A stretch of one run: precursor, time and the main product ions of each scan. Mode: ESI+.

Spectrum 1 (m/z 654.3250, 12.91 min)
Product m/z:
336.071 368.123 377.186 396.250 421.070 449.222 450.118 453.307 467.212 468.145 496.208 506.236 507.265 508.191 523.153 524.197 541.154 542.199 583.268 608.315 609.224 611.245 625.350 626.343 627.300 636.336 637.360 638.227
Int.:
17 18 34 33 17 64 18 19 42 15 37 100 55 20 16 21 33 15 31 13 19 31 22 62 22 93 41 16

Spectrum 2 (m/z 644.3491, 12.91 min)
Product m/z:
310.158 335.175 343.970 386.214 429.228 430.195 431.127 457.260 458.163 460.349 502.336 513.137 514.226 515.237 531.280 542.350 559.280 560.354 570.286 571.242 573.310 599.334 600.271 601.333 602.170 626.374 627.345 628.296
Int.:
4 8 6 8 17 3 5 51 4 3 4 4 39 14 3 13 32 8 85 29 6 19 5 41 8 14 100 26

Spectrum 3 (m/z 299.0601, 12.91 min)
Product m/z:
120.049 140.063 157.039 182.132 186.202 200.011 202.102 212.034 214.261 226.060 226.962 228.004 229.115 243.111 244.009 245.005 253.032 253.964 254.915 255.869 257.055 268.996 270.069 271.103 272.209 279.029 280.128 281.163
Int.:
3 5 4 3 5 4 2 3 2 100 19 3 4 24 16 5 35 46 2 4 3 28 9 17 6 2 4 9

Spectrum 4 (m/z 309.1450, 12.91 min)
Product m/z:
233.086 251.076 261.093 262.056 263.015 279.114 281.081 282.093 291.079 299.099 300.076
Int.:
4 2 11 2 1 1 100 18 1 27 5

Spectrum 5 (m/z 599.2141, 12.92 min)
Product m/z:
314.043 315.195 391.229 433.190 468.229 480.186 481.137 484.172 485.243 486.351 496.244 501.319 503.897 533.278 534.096 537.330 552.198 553.184 554.205 555.114 563.361 564.311 570.348 571.285 572.244 580.406 581.186 582.225
Int.:
35 12 9 10 10 11 11 14 12 10 26 11 8 21 8 11 14 15 33 12 33 17 41 68 19 93 100 58

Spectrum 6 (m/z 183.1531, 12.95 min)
Product m/z:
70.065 86.098 127.055 138.170 139.129 155.166 156.180
Int.:
5 3 16 100 4 100 8

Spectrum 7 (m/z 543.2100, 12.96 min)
Product m/z:
327.985 330.154 349.143 351.017 372.244 401.207 417.101 429.173 430.042 445.179 446.191 457.162 470.220 476.469 486.300 495.119 498.389 499.240 500.264 507.079 508.066 513.484 514.248 515.205 516.177 524.321 525.232 526.161
Int.:
12 33 12 20 13 33 13 22 26 15 13 19 12 14 16 31 27 13 26 15 13 18 50 72 33 43 85 100

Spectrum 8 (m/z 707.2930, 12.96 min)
Product m/z:
450.269 454.208 493.125 494.076 511.171 518.274 535.300 537.134 548.172 565.264 576.224 578.194 592.219 594.272 610.281 632.254 633.300 661.311 662.225 663.275 670.297 671.309 678.268 679.307 680.269 688.298 689.286 690.243
Int.:
5 4 7 4 7 5 6 10 5 6 8 6 5 7 4 5 4 10 6 6 10 8 5 28 7 8 100 29

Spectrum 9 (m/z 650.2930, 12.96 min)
Product m/z:
254.001 322.839 369.168 397.072 403.189 423.196 426.145 436.227 451.258 454.275 477.078 508.266 521.626 537.188 547.222 550.219 551.106 552.440 558.402 563.196 604.384 605.342 615.187 621.327 622.288 623.309 632.251 633.250
Int.:
4 4 15 4 10 8 4 7 13 10 5 35 4 25 5 19 22 4 4 5 13 4 4 10 38 12 100 17

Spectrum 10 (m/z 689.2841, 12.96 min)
Product m/z:
254.125 265.203 408.253 436.088 437.119 461.165 462.244 489.363 491.269 493.204 494.199 504.942 519.191 545.085 547.170 548.262 575.225 590.167 632.304 644.356 645.196 646.291 660.479 661.251 662.235 670.223 671.234 672.279
Int.:
11 11 11 12 10 10 13 9 10 25 9 14 13 14 36 11 11 11 15 25 9 12 9 100 63 13 75 59

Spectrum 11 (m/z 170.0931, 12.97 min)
Product m/z:
70.032 72.076 91.049 113.106 116.084 117.132 118.113 118.978 124.156 125.141 127.059 128.083 129.029 130.009 141.172 142.170 143.030 144.019 151.104 152.115 153.056 153.954
Int.:
3 2 3 2 32 3 44 4 65 6 1 14 5 1 100 13 51 5 2 1 29 4

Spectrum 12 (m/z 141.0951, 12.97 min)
Product m/z:
70.075 112.112 113.091 124.133
Int.:
3 2 1 100

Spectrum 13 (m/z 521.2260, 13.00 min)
Product m/z:
169.149 236.177 251.137 271.139 325.119 377.279 379.173 380.054 390.168 403.185 408.095 409.065 419.167 422.263 424.252 446.166 447.181 448.218 452.138 453.213 475.151 476.250 492.256 493.218 494.200 502.171 503.210 504.190
Int.:
3 3 3 7 4 3 22 5 5 3 14 4 8 15 3 3 12 5 17 6 10 14 9 100 14 8 26 21

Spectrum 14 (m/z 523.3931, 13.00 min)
Product m/z:
177.040 239.204 272.052 283.211 294.211 316.092 327.124 362.063 371.328 391.207 403.216 410.042 415.219 419.093 448.187 459.096 463.266 479.258 480.149 494.266 495.154 501.332 504.376 505.287 506.028 507.419 508.184 514.351
Int.:
32 27 49 39 51 76 54 27 70 44 34 33 49 45 37 34 28 100 38 53 88 59 46 62 31 27 29 41

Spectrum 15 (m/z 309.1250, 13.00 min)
Product m/z:
233.073 251.080 261.092 262.089 263.106 279.193 280.321 281.076 282.022 291.135 299.084 300.050
Int.:
3 2 8 2 2 2 3 100 17 3 29 4

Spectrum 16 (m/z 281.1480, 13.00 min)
Product m/z:
169.165 195.051 196.087 197.110 207.067 208.046 209.129 211.057 221.069 222.106 223.082 224.180 225.082 226.058 233.135 234.102 235.075 236.059 237.093 238.019 239.076 251.070 252.109 253.131 254.137 262.139 263.084 264.064
Int.:
4 26 4 3 13 10 6 3 6 9 5 4 58 7 4 3 18 7 16 8 6 100 25 23 8 4 13 7

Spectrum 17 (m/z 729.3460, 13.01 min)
Product m/z:
318.076 431.174 443.350 488.204 514.286 545.306 559.189 560.210 564.205 573.269 582.250 583.232 598.370 601.283 602.325 616.207 617.237 627.199 640.345 654.322 658.426 684.363 701.348 702.348 710.604 711.326 712.299 713.047
Int.:
1 2 2 1 4 1 6 1 1 2 2 2 4 11 3 7 3 3 2 2 4 3 23 5 3 100 32 3

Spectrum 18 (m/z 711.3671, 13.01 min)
Product m/z:
377.166 406.249 434.193 435.152 449.247 453.292 506.167 510.302 541.214 553.252 554.220 564.285 569.274 580.198 581.275 582.279 598.240 599.282 600.327 640.264 641.277 675.327 676.338 682.335 683.331 684.367 693.319 694.312
Int.:
7 15 43 9 14 11 11 8 8 68 26 12 10 8 39 9 35 13 13 33 8 7 8 18 69 21 100 33

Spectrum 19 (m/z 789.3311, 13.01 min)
Product m/z:
318.165 386.240 403.280 431.263 460.164 488.186 489.135 499.339 556.215 557.084 573.334 574.344 583.364 584.330 601.282 602.282 603.069 603.840 619.232 619.956 714.206 771.311
Int.:
4 1 4 5 4 10 2 1 1 1 36 14 7 2 100 34 2 1 1 1 2 2

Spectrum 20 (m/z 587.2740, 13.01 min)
Product m/z:
360.010 395.096 403.226 432.013 433.254 443.085 446.221 457.271 474.153 489.078 512.200 529.775 540.211 541.374 542.273 543.181 544.176 550.144 551.093 552.279 554.996 558.161 559.281 560.352 568.145 569.211 570.211 571.088
Int.:
13 15 10 14 12 15 14 18 10 10 14 14 12 12 21 26 11 17 18 23 13 28 57 34 74 100 60 16

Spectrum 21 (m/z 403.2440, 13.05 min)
Product m/z:
211.180 239.210 256.214 261.179 273.145 284.229 301.220 302.145 318.192 329.215 330.137 385.213 386.226 387.253
Int.:
2 3 4 2 4 3 35 1 31 100 8 4 35 2

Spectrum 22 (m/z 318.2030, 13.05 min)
Product m/z:
120.126 143.115 171.141 205.059 233.117 233.992 245.129 261.123 262.103 273.150 274.162
Int.:
31 1 4 2 57 8 1 100 16 56 2

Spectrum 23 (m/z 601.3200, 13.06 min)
Product m/z:
188.130 318.167 335.196 386.237 403.289 431.242 432.104 454.310 460.214 470.283 488.258 489.244 499.353 528.245 556.249 557.233 572.376 573.276 574.329 583.244 584.258
Int.:
2 5 3 2 5 9 2 3 3 1 25 7 3 1 6 3 2 100 34 22 6

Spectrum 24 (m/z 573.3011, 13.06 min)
Product m/z:
188.144 239.169 273.091 290.229 318.178 335.126 347.201 358.171 386.214 387.124 403.190 409.349 431.196 443.212 460.284 461.240 470.204 471.262 472.209 488.173 489.275 499.288 500.269 528.283 529.354 555.149 556.277 557.262
Int.:
6 5 4 3 7 7 4 2 52 18 3 7 3 3 30 9 5 16 6 67 12 100 48 10 6 3 66 28

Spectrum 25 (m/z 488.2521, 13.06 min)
Product m/z:
171.084 188.059 189.029 275.963 283.979 290.045 318.217 341.229 361.257 375.203 376.342 386.340 403.326 431.059 443.276 460.190 461.214 470.236 471.161
Int.:
2 4 1 2 1 2 5 2 1 14 2 5 3 1 7 100 19 27 4

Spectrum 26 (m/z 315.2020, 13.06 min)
Product m/z:
145.077 156.042 157.063 165.150 171.014 172.158 183.136 184.056 185.058 204.165 215.032 216.090 217.183 218.063 228.284 229.194 230.086 242.048 254.199 270.207 271.311 274.078 286.156 287.063 288.094 297.091 298.171 299.252
Int.:
6 3 4 4 5 9 13 20 4 4 57 100 15 8 3 27 36 6 23 3 6 4 7 7 3 9 75 24

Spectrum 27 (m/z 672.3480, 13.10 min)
Product m/z:
318.165 355.185 403.140 412.158 431.266 457.254 458.217 460.279 474.232 488.191 502.230 503.271 514.287 525.258 531.276 541.121 559.276 560.281 573.278 574.367 601.319 602.325 627.367 628.315 644.344 645.384 654.305 655.313
Int.:
5 2 3 3 12 8 3 3 2 9 10 2 4 3 3 5 20 6 2 2 12 5 5 2 65 17 100 26

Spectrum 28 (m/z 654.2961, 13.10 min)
Product m/z:
309.154 320.198 336.221 337.156 368.129 377.121 396.203 421.261 449.139 450.196 453.242 467.210 468.235 496.211 501.169 506.200 507.221 524.261 525.172 535.208 536.213 541.208 583.226 611.211 625.451 626.357 636.285 637.248
Int.:
9 11 16 10 23 38 41 13 35 13 13 45 13 13 9 28 87 28 9 20 13 34 16 9 14 36 100 39

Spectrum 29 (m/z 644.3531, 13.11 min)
Product m/z:
254.262 335.095 336.097 344.145 360.953 386.285 392.003 429.292 457.251 458.319 502.268 514.205 515.257 531.246 532.282 542.250 559.234 560.273 569.425 570.254 571.231 574.368 599.321 601.313 602.399 626.034 627.287 628.227
Int.:
6 10 6 10 5 7 8 19 69 12 6 41 15 11 8 15 47 13 7 92 54 5 35 31 9 8 100 21

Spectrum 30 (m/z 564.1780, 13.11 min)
Product m/z:
203.156 235.175 245.130 245.967 255.881 267.163 274.101 284.105 284.942 302.130 303.016 320.084 371.270 399.083 400.091 417.153 418.127 505.190 516.917 518.148 519.232 520.245 528.398 536.180 537.209 546.154 547.183 548.026
Int.:
2 7 43 4 3 3 9 4 6 73 8 9 5 45 10 17 9 3 3 100 29 5 4 94 30 42 18 3

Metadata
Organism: Trichophyton erinacei
Acquired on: Orbitrap Fusion
Study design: Culture broth extracts of the dermatophyte Trichophyton erinacei type strain were profiled by LC-MS and molecular networking to detect beta-lactam antibiotics. A pure penicillin G standard was run for comparison.
Material: culture broth extract
Medium: Sabouraud dextrose broth
Extract: HP-20 resin, acetone eluate
Strain: IMI 101051
Title: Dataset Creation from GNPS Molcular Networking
